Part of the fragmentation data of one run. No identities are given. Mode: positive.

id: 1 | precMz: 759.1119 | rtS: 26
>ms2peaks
623.0357 13%
622.0270 100%
540.0024 3%
138.0906 12%
121.0637 34%

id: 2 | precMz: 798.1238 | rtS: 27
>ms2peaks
622.0253 4%
178.1055 12%
177.1022 94%
161.0798 9%
160.0758 100%
159.0900 3%
148.0756 2%
132.0803 2%
132.0446 4%

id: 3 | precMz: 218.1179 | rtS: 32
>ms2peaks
192.0538 14%
178.0909 2%
174.0442 32%
158.0587 4%
156.0335 48%
146.0652 48%
138.0227 24%
137.0596 100%
132.0458 3%
130.0644 4%
128.0541 23%
122.0576 37%
119.0496 14%
100.0751 10%
82.0643 6%

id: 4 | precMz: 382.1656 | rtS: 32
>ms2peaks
301.1071 6%
283.0969 17%
255.1023 2%
221.0523 2%
220.0493 33%
203.0419 7%
202.0390 100%
192.0544 4%
185.0318 7%
184.0282 88%
174.0433 8%
156.0332 11%
138.0220 5%
84.9590 7%

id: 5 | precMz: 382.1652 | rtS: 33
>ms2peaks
301.1083 3%
283.0979 16%
255.1037 3%
221.0519 3%
220.0490 37%
203.0416 6%
202.0385 100%
192.0526 6%
185.0322 6%
184.0285 83%
182.0803 3%
174.0442 6%
156.0345 8%
138.0199 2%
136.0760 3%
129.1010 3%
84.9582 6%

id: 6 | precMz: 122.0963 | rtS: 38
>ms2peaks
106.0731 10%
106.0475 2%
105.0696 100%
105.0451 20%
104.0573 8%
103.0539 78%
95.0489 18%
80.0568 3%
79.0538 37%
78.0415 5%
77.0382 59%

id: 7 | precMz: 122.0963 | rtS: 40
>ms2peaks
106.0727 9%
105.0697 100%
105.0449 22%
104.0585 7%
103.0540 74%
95.0493 21%
80.0573 3%
79.0540 39%
78.0415 5%
77.0384 60%

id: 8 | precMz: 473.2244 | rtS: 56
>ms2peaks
322.1424 9%
294.1447 12%
260.1397 2%
233.1459 3%
224.0749 12%
223.0721 100%
213.0868 3%
201.1260 2%
196.0815 10%
195.0773 50%
179.0830 3%
166.0487 2%
161.0716 4%
122.0605 3%
116.0703 17%
86.0961 2%

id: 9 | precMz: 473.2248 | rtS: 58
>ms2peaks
322.1392 6%
312.1549 2%
295.1469 3%
294.1437 6%
232.1436 3%
224.0744 10%
223.0717 100%
196.0809 7%
195.0769 54%
179.0808 3%
167.0821 3%
166.0521 4%
151.0876 2%
116.0700 11%

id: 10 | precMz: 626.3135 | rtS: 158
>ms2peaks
624.3458 3%
624.0325 30%
623.3473 4%
623.0315 100%
622.0284 5%
559.0195 3%
541.0131 9%
540.0047 4%
478.9867 4%
477.9944 2%
270.1095 4%
244.1289 15%
183.1500 2%
147.0768 3%

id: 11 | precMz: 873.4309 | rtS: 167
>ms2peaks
873.4268 100%
871.4094 5%
857.4202 6%
856.4141 6%
855.4219 9%
757.3525 19%
756.3475 58%
739.3321 10%
685.3467 15%
659.2890 8%
658.2842 25%
657.2830 54%
640.2646 9%
639.2712 14%
571.3264 29%
570.3242 58%
553.3145 10%
546.2487 7%
529.2155 10%
473.2038 9%
472.2020 16%
469.1920 6%
453.2469 16%
444.2125 6%
425.2470 6%
401.1697 10%
358.1777 9%
355.1771 16%
354.1768 51%
327.1746 7%
304.1149 6%
285.1525 8%
284.1248 6%
226.1201 6%
186.0888 11%
169.0972 14%

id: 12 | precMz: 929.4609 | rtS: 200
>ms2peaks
929.4576 91%
825.4211 14%
824.4140 16%
807.4100 7%
806.4053 10%
711.3351 9%
704.2982 12%
703.2914 53%
662.3643 7%
661.3577 27%
644.3453 6%
643.3481 11%
618.2668 7%
617.2677 36%
616.2640 100%
598.2494 12%
580.2483 10%
574.3199 8%
546.3217 8%
511.2230 19%
493.2189 13%
465.2096 9%
435.1888 17%
417.1784 18%
356.1463 6%
349.1606 7%
348.1568 63%
330.1458 25%
314.2080 16%
261.1241 30%
251.1006 13%
233.1294 30%
227.1756 9%
199.1824 11%
185.0907 16%
136.0764 19%

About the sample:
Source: Acinonyx jubatus
Mass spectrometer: maXis
Treatment: diet transition phase 3
Material: feces
Extract: 50% methanol
Method: C18 UHPLC, maXis Q-TOF, positive mode
Dataset: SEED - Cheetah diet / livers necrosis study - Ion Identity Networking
